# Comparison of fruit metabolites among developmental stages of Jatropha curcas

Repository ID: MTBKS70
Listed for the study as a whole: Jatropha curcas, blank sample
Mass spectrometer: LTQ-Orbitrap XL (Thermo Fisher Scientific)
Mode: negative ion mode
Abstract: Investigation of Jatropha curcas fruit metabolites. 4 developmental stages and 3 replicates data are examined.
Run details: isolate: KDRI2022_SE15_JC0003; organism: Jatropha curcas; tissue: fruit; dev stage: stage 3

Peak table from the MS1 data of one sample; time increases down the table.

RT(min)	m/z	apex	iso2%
22.15	937.081	1.2e5	-
22.15	363.129	9.3e4	-
22.18	1169.140	5.1e5	-
22.18	780.207	4.9e5	-
22.18	1385.193	3.4e5	-
22.18	908.145	3.0e5	-
22.18	909.208	2.8e5	-
22.18	1117.099	2.0e5	-
22.18	341.066	1.6e5	-
22.18	494.093	1.5e5	-
22.18	901.157	9.5e4	-
22.18	499.085	9.1e4	-
22.18	1212.313	8.9e4	-
22.18	251.040	6.7e4	-
22.20	311.056	3.9e5	-
22.20	431.107	1.6e5	-
22.20	953.044	1.0e5	-
22.20	984.066	7.5e4	-
22.23	953.122	1.8e5	-
22.23	225.065	1.5e5	-
22.23	953.144	7.3e4	-
22.26	559.537	2.2e5	-
22.26	1040.068	1.3e5	-
22.26	441.197	9.4e4	-
22.28	963.072	4.4e5	13
22.31	490.038	2.0e5	-
22.31	571.071	1.3e5	-
22.31	727.102	7.8e4	-
22.37	544.544	7.3e4	-
22.37	1026.069	7.2e4	-
22.40	1101.067	3.9e5	-
22.40	407.191	3.1e5	-
22.40	550.030	2.1e5	-
22.40	657.345	1.7e5	-
22.40	756.300	1.4e5	-
22.40	319.082	1.1e5	-
22.40	627.160	1.1e5	-
22.43	393.045	1.6e5	-
22.46	321.097	2.4e5	-
22.46	544.043	1.8e5	-
22.46	130.992	9.7e4	-
22.49	552.045	6.7e5	-
22.49	493.097	5.8e5	-
22.49	483.069	1.4e5	-
22.49	510.088	8.0e4	-
22.49	206.082	7.6e4	-
22.49	199.101	7.3e4	-
22.52	335.040	5.1e5	-
22.52	531.243	2.5e5	-
22.52	796.201	1.5e5	-
22.52	662.030	6.9e4	-
22.55	288.998	3.6e5	-
22.55	463.087	3.4e5	-
22.55	429.176	1.8e5	-
22.55	726.600	1.3e5	-
22.55	1161.089	1.0e5	-
22.55	580.040	7.6e4	-
22.55	179.050	7.0e4	-
22.58	1179.099	4.9e5	25
22.58	225.057	1.3e5	-
22.58	475.032	7.8e4	-
22.58	680.040	6.9e4	-
22.61	1141.119	7.8e5	17
22.61	623.160	2.3e5	-
22.61	483.048	1.9e5	-
22.61	225.052	8.6e4	-
22.61	1123.612	7.7e4	-
22.61	588.044	7.3e4	-
22.64	438.964	2.2e5	-
22.64	549.254	1.3e5	-
22.64	889.182	9.0e4	-
22.64	589.046	7.4e4	-
22.67	844.084	1.4e5	-
22.67	835.079	1.2e5	-
22.70	441.197	2.8e5	-
22.70	514.185	1.7e5	-
22.70	498.555	1.5e5	-
22.70	639.074	1.2e5	-
22.70	983.099	7.7e4	-
22.73	603.097	7.2e5	-
22.73	441.082	2.6e5	-
22.73	979.067	2.5e5	-
22.73	489.030	1.7e5	-
22.73	243.160	1.1e5	-
22.73	513.079	1.0e5	-
22.73	523.108	9.0e4	-
22.73	826.211	8.6e4	-
22.73	487.087	8.6e4	-
22.76	997.113	1.3e5	-
22.79	507.058	6.3e5	-
22.79	498.053	2.6e5	-
22.79	491.081	1.4e5	-
22.79	482.040	9.4e4	-
22.79	483.531	6.9e4	-
22.81	740.108	4.7e5	-
22.81	225.065	2.9e5	-
22.81	599.102	1.4e5	-
22.81	1365.596	1.3e5	-
22.81	482.541	9.5e4	-
22.81	705.298	9.5e4	-
22.81	199.102	8.1e4	-
22.81	173.082	7.5e4	-
22.87	567.170	6.2e5	-
22.87	1091.119	1.8e5	-
22.87	549.254	1.3e5	-
22.87	571.144	9.7e4	-
22.87	719.610	6.9e4	-
22.90	225.056	1.3e5	-
22.93	447.092	1.1e5	-
22.93	271.067	8.9e4	-
22.93	469.032	8.2e4	-
22.96	321.097	3.3e5	-
22.96	751.113	1.1e5	-
22.99	435.129	5.8e5	-
22.99	552.547	3.2e5	-
22.99	567.207	3.1e5	-
23.08	484.038	1.5e5	-
23.08	1131.324	1.3e5	-
23.08	905.010	1.1e5	-
23.08	624.986	7.4e4	-
23.08	968.106	7.3e4	-
23.11	319.082	7.3e4	-
23.11	199.103	7.1e4	-
23.13	519.186	2.7e5	-
23.13	868.295	9.6e4	-
23.16	507.113	5.6e5	-
23.16	225.067	8.9e4	-
23.16	735.118	8.8e4	-
23.19	926.263	6.1e5	-
23.19	797.124	3.5e5	57
23.19	751.113	1.8e5	-
23.19	600.158	1.6e5	-
23.19	967.103	1.4e5	-
23.19	728.157	1.3e5	-
23.19	518.216	1.1e5	-
23.19	669.077	1.0e5	74
23.19	199.104	7.3e4	-
23.22	613.131	2.8e5	-
23.22	798.217	2.0e5	-
23.22	485.084	1.8e5	-
23.22	615.128	1.1e5	-
23.22	197.045	1.0e5	-
23.22	640.150	9.8e4	-
23.22	512.103	7.8e4	-
23.25	771.121	1.2e5	-
23.25	179.053	1.0e5	-
23.28	1130.065	1.3e5	-
23.28	601.030	1.2e5	-
23.28	393.176	1.2e5	-
23.28	665.599	1.1e5	-
23.28	492.549	7.6e4	-
23.31	577.138	9.9e4	-
23.31	641.113	6.7e4	-
23.34	545.128	4.4e5	-
23.34	1285.103	1.1e5	-
23.34	581.077	1.1e5	-
23.34	509.033	9.5e4	-
23.37	965.086	4.2e5	-
23.37	1029.104	2.9e5	23
23.37	435.222	2.5e5	-
23.37	1129.061	2.1e5	-
23.37	225.057	1.5e5	-
23.37	1019.075	1.5e5	-
23.37	468.043	1.2e5	-
23.37	983.600	1.1e5	-
23.37	1332.206	1.0e5	-
23.37	564.528	8.3e4	-
23.37	473.033	7.5e4	-
23.40	580.040	2.8e5	-
23.40	365.145	1.1e5	-
23.40	1203.067	1.1e5	71
23.43	1161.088	3.9e5	23
23.43	1103.082	1.2e5	-
23.43	199.106	7.2e4	-
23.46	564.027	1.5e5	-
23.46	629.113	8.8e4	-
23.52	266.964	3.2e5	-
23.52	699.217	7.4e4	-
23.54	264.967	5.0e5	-
23.57	355.102	3.4e5	-
23.57	510.154	1.6e5	-
23.57	377.181	7.3e4	-
23.60	208.063	1.5e5	-
23.60	391.139	1.4e5	-
23.60	345.170	1.1e5	-
23.60	179.058	1.1e5	-
23.60	361.186	7.4e4	-
23.60	225.052	7.1e4	-
23.63	631.165	1.2e5	-
23.72	171.066	1.4e5	-
23.72	179.052	9.8e4	-
23.72	415.196	7.4e4	-
23.75	225.057	2.0e5	-
23.78	179.059	2.2e5	-
23.78	720.315	2.0e5	-
23.78	407.183	1.4e5	-
23.78	591.175	1.0e5	-
23.78	435.128	8.7e4	-
23.78	659.123	6.9e4	-
23.81	601.154	3.3e5	-
